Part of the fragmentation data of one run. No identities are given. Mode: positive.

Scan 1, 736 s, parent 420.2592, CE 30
BIG PEAKS (over 50%) | 87.9459 113.0592 124.0913 130.1415 177.0770 320.1974

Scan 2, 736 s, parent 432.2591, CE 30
BIG PEAKS (over 50%) | 87.9176 88.1118 249.8812 426.0174

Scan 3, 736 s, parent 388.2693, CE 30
BIG PEAKS (over 50%) | 74.2187 88.1123 95.3909 120.2915 137.4176 140.9788

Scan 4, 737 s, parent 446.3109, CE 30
BIG PEAKS (over 50%) | 56.4766 77.5852 88.1119 92.4209 234.4978 295.7062

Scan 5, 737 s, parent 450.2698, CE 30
BIG PEAKS (over 50%) | 136.1537 256.7874 376.8152 428.7661

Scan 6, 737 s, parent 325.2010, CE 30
BIG PEAKS (over 50%) | 61.9844 72.6461 74.5274 83.7963 107.5244 159.7290

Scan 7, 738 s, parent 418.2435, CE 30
BIG PEAKS (over 50%) | 79.9312 85.0658 288.8959 288.9390

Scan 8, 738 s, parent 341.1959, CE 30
BIG PEAKS (over 50%) | 53.5874 111.1320 124.7594 232.7562

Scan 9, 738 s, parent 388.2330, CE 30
BIG PEAKS (over 50%) | 55.7240 57.8757 63.1100 79.9932 142.2483 143.1558 260.5913

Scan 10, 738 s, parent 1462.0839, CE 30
BIG PEAKS (over 50%) | 184.0730
SMALL PEAKS (up to 15%) | 389.0525 581.4111 746.5709 805.8234

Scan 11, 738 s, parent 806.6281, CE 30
BIG PEAKS (over 50%) | 184.0729
MID-SIZE PEAKS (15 to 50%) | 146.9823 623.5035
SMALL PEAKS (up to 15%) | 97.1005 145.8565 274.8202 339.2871

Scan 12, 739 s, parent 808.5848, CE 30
BIG PEAKS (over 50%) | 184.0731

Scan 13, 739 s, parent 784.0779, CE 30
BIG PEAKS (over 50%) | 184.0730
SMALL PEAKS (up to 15%) | 86.0961 124.9994 146.9815 504.3462 589.5182 611.4993 612.5021 735.4931

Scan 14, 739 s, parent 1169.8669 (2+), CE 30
BIG PEAKS (over 50%) | 184.0730
MID-SIZE PEAKS (15 to 50%) | 611.4982 735.4902 772.5831 794.5679
SMALL PEAKS (up to 15%) | 272.1822 490.3293 504.3455 505.3557 589.5197 612.5089 736.5011 773.5948 795.5668

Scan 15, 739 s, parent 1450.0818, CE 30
BIG PEAKS (over 50%) | 184.0730
SMALL PEAKS (up to 15%) | 152.9564 266.9490 462.4644 1047.4636

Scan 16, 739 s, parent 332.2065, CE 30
BIG PEAKS (over 50%) | 57.7105 64.6375 65.4856 85.2522

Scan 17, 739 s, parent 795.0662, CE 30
BIG PEAKS (over 50%) | 146.9816
MID-SIZE PEAKS (15 to 50%) | 86.0963 589.5186 611.5004 612.5043 735.4927
SMALL PEAKS (up to 15%) | 95.0854 121.1011 184.0728 341.3041 467.2538 590.5219 625.5178 736.4968

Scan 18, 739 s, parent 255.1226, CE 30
BIG PEAKS (over 50%) | 70.9784 78.8591 93.3705 123.0810 137.4089 220.7985

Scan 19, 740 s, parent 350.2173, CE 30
BIG PEAKS (over 50%) | 64.1532 97.5104 172.2666 314.6043

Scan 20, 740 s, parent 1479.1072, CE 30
BIG PEAKS (over 50%) | 184.0729
MID-SIZE PEAKS (15 to 50%) | 185.0767
SMALL PEAKS (up to 15%) | 322.2686 337.8164 488.9760 526.0586 595.4681 762.2109

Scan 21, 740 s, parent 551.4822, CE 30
BIG PEAKS (over 50%) | 76.9175 78.9858 367.1368 400.3589

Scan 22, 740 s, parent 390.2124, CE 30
BIG PEAKS (over 50%) | 149.0228
MID-SIZE PEAKS (15 to 50%) | 97.0345 110.5658 336.6152

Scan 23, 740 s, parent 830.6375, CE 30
BIG PEAKS (over 50%) | 184.0732
SMALL PEAKS (up to 15%) | 185.0765 772.5836

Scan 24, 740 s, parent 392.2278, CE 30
BIG PEAKS (over 50%) | 149.0233
MID-SIZE PEAKS (15 to 50%) | 150.0269 167.0339
SMALL PEAKS (up to 15%) | 337.3486 359.6801

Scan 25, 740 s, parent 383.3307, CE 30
BIG PEAKS (over 50%) | 383.3317
MID-SIZE PEAKS (15 to 50%) | 50.9331 52.7695 54.2931 61.4796 67.1501 72.3463 76.2609 79.8467 152.3250 284.0539

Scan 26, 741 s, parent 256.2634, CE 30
BIG PEAKS (over 50%) | 256.2636
MID-SIZE PEAKS (15 to 50%) | 94.3450 98.7755 112.1802 126.9293 153.4346 238.5759

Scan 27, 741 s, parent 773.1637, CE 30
BIG PEAKS (over 50%) | 184.0732
SMALL PEAKS (up to 15%) | 86.0962 124.9996 185.0764

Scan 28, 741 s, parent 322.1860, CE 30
BIG PEAKS (over 50%) | 58.3059 59.7275 64.2594 78.1443 117.9221 119.8090 121.9651 148.3829

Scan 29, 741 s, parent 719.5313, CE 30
BIG PEAKS (over 50%) | 184.0731 578.5117
MID-SIZE PEAKS (15 to 50%) | 576.5101 577.5073
SMALL PEAKS (up to 15%) | 110.8403 172.0395 287.7446 294.2842 457.7209

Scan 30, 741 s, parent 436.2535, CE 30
BIG PEAKS (over 50%) | 62.3627 76.5822 133.2332 174.7032 187.9237 223.2637 324.4563

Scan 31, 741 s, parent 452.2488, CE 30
BIG PEAKS (over 50%) | 75.7206 134.8435 375.7718

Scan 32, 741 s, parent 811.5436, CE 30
BIG PEAKS (over 50%) | 184.0732
SMALL PEAKS (up to 15%) | 86.0964 124.9998 162.9552 185.0766

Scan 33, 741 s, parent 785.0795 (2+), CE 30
BIG PEAKS (over 50%) | 184.0731
SMALL PEAKS (up to 15%) | 185.0764

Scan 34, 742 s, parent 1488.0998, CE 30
BIG PEAKS (over 50%) | 184.0731
SMALL PEAKS (up to 15%) | 185.0770 772.5846

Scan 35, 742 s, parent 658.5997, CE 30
BIG PEAKS (over 50%) | 89.0597 133.0860 154.0862
MID-SIZE PEAKS (15 to 50%) | 110.0167 121.9681

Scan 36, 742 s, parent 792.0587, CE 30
BIG PEAKS (over 50%) | 490.3276 504.3471
MID-SIZE PEAKS (15 to 50%) | 86.0960 184.0731 366.1293 505.3505

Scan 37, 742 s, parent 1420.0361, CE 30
BIG PEAKS (over 50%) | 149.9605 563.5041 564.5052 575.4995
MID-SIZE PEAKS (15 to 50%) | 161.9924 278.9235 457.3618 700.6578 794.8690

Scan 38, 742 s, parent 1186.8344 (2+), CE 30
BIG PEAKS (over 50%) | 184.0738 490.3296 504.3441
MID-SIZE PEAKS (15 to 50%) | 224.1736 491.3312 558.6076 589.5261 1133.4030 1186.8425 1414.6138
SMALL PEAKS (up to 15%) | 367.4667 391.5410 1328.4858

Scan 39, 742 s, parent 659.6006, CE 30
BIG PEAKS (over 50%) | 73.6059 126.5241 141.6508 226.9498 413.3958

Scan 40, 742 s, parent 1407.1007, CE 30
BIG PEAKS (over 50%) | 146.1887 286.1968 320.4978 392.0796

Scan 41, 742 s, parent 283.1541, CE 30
BIG PEAKS (over 50%) | 52.3105 54.9308 92.7383 227.1063

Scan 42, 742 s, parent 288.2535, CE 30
BIG PEAKS (over 50%) | 106.0861 157.1935

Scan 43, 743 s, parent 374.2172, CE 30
BIG PEAKS (over 50%) | 56.6910 59.9482 102.5650 104.5281

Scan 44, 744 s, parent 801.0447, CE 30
BIG PEAKS (over 50%) | 184.0730
MID-SIZE PEAKS (15 to 50%) | 185.0765
SMALL PEAKS (up to 15%) | 86.0964 104.1072 117.0213 124.9995 163.0156 186.0772 422.1763 490.3278 504.3439 505.3520 581.7766 730.2811

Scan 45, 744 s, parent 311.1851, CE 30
BIG PEAKS (over 50%) | 53.6500 57.2596 173.7867 213.2155 225.9148

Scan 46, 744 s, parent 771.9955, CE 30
BIG PEAKS (over 50%) | 184.0733
SMALL PEAKS (up to 15%) | 86.0963 124.9996

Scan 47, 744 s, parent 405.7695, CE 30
BIG PEAKS (over 50%) | 57.0698 69.0699 71.0855 83.0853 97.1012 111.1168
MID-SIZE PEAKS (15 to 50%) | 50.9038 55.0544 85.1011 101.0899 108.1277 182.1808 260.8284 321.2064

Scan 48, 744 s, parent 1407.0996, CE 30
BIG PEAKS (over 50%) | 146.9811 222.9117 795.5569 889.2877

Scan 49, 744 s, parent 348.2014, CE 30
BIG PEAKS (over 50%) | 70.7851

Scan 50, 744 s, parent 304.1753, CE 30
BIG PEAKS (over 50%) | 70.6839 90.0765 171.1396

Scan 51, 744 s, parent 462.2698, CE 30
BIG PEAKS (over 50%) | 50.4397 126.5243 226.8956

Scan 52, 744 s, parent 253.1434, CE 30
BIG PEAKS (over 50%) | 57.9936 75.0972 115.0226 189.9723

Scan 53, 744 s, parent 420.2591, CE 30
BIG PEAKS (over 50%) | 51.8361 55.7374 67.7375 76.7533 84.5470 84.7243 118.4790 184.5101 226.6871

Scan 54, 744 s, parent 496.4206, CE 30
BIG PEAKS (over 50%) | 89.0593 117.8513 297.0707 327.7410

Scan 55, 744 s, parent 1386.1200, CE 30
BIG PEAKS (over 50%) | 174.9663 330.9841 359.1892 886.3836 1197.9015

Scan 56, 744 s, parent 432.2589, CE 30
BIG PEAKS (over 50%) | 51.1379 58.7074 63.3303 72.2635 124.4819 125.9234 126.1879 138.7064 186.7550 217.5990 351.6597

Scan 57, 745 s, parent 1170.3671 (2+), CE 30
BIG PEAKS (over 50%) | 184.0731
MID-SIZE PEAKS (15 to 50%) | 504.3463 735.4935 794.5676 795.5633
SMALL PEAKS (up to 15%) | 185.0764 490.3268 505.3438 589.5233 611.5013 612.5061 736.4942 772.5877 773.5930

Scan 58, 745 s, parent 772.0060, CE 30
BIG PEAKS (over 50%) | 184.0733
SMALL PEAKS (up to 15%) | 86.0963 124.9996

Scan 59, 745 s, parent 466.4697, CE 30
BIG PEAKS (over 50%) | 118.0161 144.9823 199.8725 335.6662

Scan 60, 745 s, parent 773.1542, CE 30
BIG PEAKS (over 50%) | 184.0733
SMALL PEAKS (up to 15%) | 86.0962 124.9995 185.0766

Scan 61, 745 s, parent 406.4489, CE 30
BIG PEAKS (over 50%) | 109.1020 123.0803 205.0118 290.0441 307.1933

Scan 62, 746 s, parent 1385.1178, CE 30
BIG PEAKS (over 50%) | 143.8968 317.4916 404.6458

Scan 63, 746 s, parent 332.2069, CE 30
BIG PEAKS (over 50%) | 55.7969 67.1734 103.8538 178.6234 254.4879

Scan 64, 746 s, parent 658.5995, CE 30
BIG PEAKS (over 50%) | 75.0593 77.8893 101.0338 335.3740 579.1122

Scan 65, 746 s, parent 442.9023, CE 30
BIG PEAKS (over 50%) | 54.5460 74.9527 95.2103 101.7029 108.4082 124.6100 132.0041 255.6658

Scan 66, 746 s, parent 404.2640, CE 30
BIG PEAKS (over 50%) | 60.2058 60.8139 81.9348 89.6786 145.4471 293.7919

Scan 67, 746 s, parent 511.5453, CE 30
BIG PEAKS (over 50%) | 209.9513 343.6787

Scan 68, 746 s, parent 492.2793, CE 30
BIG PEAKS (over 50%) | 82.9191 106.4638 111.7900 184.4236 408.0671

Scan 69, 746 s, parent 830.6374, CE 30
BIG PEAKS (over 50%) | 184.0731
SMALL PEAKS (up to 15%) | 124.9994 185.0770 772.5829

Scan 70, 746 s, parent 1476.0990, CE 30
BIG PEAKS (over 50%) | 184.0729
SMALL PEAKS (up to 15%) | 185.0758 311.0585 399.1890 453.2808 772.5854 942.5311 1327.2100

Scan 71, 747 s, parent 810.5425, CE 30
BIG PEAKS (over 50%) | 184.0732
SMALL PEAKS (up to 15%) | 86.0963 124.9995 162.9554

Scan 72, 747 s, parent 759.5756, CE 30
BIG PEAKS (over 50%) | 184.0730
SMALL PEAKS (up to 15%) | 86.0961 124.9996 590.5234

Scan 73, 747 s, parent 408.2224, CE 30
BIG PEAKS (over 50%) | 57.3423 62.4444 68.9464 71.2115 134.5001 177.2048

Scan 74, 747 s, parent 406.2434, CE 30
BIG PEAKS (over 50%) | 57.0698 71.0855 83.0853 97.1011
MID-SIZE PEAKS (15 to 50%) | 69.0698 77.1051 111.1169

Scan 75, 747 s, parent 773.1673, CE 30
BIG PEAKS (over 50%) | 184.0733
SMALL PEAKS (up to 15%) | 86.0962 124.9995 185.0765

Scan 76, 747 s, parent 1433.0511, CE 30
BIG PEAKS (over 50%) | 284.2085 611.4924 663.3192 1327.4590

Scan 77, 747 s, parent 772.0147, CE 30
BIG PEAKS (over 50%) | 184.0733
SMALL PEAKS (up to 15%) | 86.0963 124.9997

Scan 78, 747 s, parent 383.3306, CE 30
BIG PEAKS (over 50%) | 383.3324
MID-SIZE PEAKS (15 to 50%) | 51.7451 52.6566 66.1840 76.3239 79.4630 86.3619 102.2756 105.0538 202.5081

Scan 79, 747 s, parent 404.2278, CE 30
BIG PEAKS (over 50%) | 61.4555 68.8752 78.6418 291.0969

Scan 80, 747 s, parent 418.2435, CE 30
BIG PEAKS (over 50%) | 50.8421 70.2238 73.8800 90.5476 258.4505 279.8272

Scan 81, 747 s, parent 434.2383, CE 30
BIG PEAKS (over 50%) | 58.5909 66.8414 97.0647 104.1278 144.6062 202.6251 260.8012

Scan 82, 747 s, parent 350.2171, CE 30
BIG PEAKS (over 50%) | 73.4982 276.1933 328.6623

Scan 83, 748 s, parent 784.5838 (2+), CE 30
BIG PEAKS (over 50%) | 184.0731
SMALL PEAKS (up to 15%) | 185.0762 784.5833

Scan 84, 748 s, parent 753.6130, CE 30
BIG PEAKS (over 50%) | 184.0730 613.5185
SMALL PEAKS (up to 15%) | 81.0697 91.0541 93.0698 95.0855 107.0855 119.0852 121.1010 123.1169 163.1489 203.1796 327.2892 353.3038

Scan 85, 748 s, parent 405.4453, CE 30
BIG PEAKS (over 50%) | 58.1752 62.8334 97.1011 141.0470 321.2127
MID-SIZE PEAKS (15 to 50%) | 67.2832 87.3013

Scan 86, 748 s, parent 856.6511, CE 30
BIG PEAKS (over 50%) | 184.0731
SMALL PEAKS (up to 15%) | 141.3802 154.9052 166.9954 179.5381 204.2765

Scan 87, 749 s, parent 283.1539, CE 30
BIG PEAKS (over 50%) | 50.5600 53.5361 89.3665 96.4865 132.7659 171.2447 184.2710 185.2933

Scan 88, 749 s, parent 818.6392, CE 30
BIG PEAKS (over 50%) | 184.0728
MID-SIZE PEAKS (15 to 50%) | 192.0409 358.0919
SMALL PEAKS (up to 15%) | 298.2481 390.1141 627.9302

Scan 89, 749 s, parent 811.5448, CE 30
BIG PEAKS (over 50%) | 184.0731
SMALL PEAKS (up to 15%) | 86.0962 124.9996 185.0764

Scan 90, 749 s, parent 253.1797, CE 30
BIG PEAKS (over 50%) | 53.7639 161.5163

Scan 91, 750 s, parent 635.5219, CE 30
BIG PEAKS (over 50%) | 635.5211
MID-SIZE PEAKS (15 to 50%) | 110.6885 116.3823 144.6883 232.6613 267.1563 600.5515

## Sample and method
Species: Caenorhabditis elegans
Instrument: Thermo Orbitrap ID-X Tribrid
Genotype: wild type
Method: positive mode lipidomics, C18
Time: day 1 adult
Medium: NGM plates with OP50, 51 mM NaCl
Material: whole worms (day 1 adults)
This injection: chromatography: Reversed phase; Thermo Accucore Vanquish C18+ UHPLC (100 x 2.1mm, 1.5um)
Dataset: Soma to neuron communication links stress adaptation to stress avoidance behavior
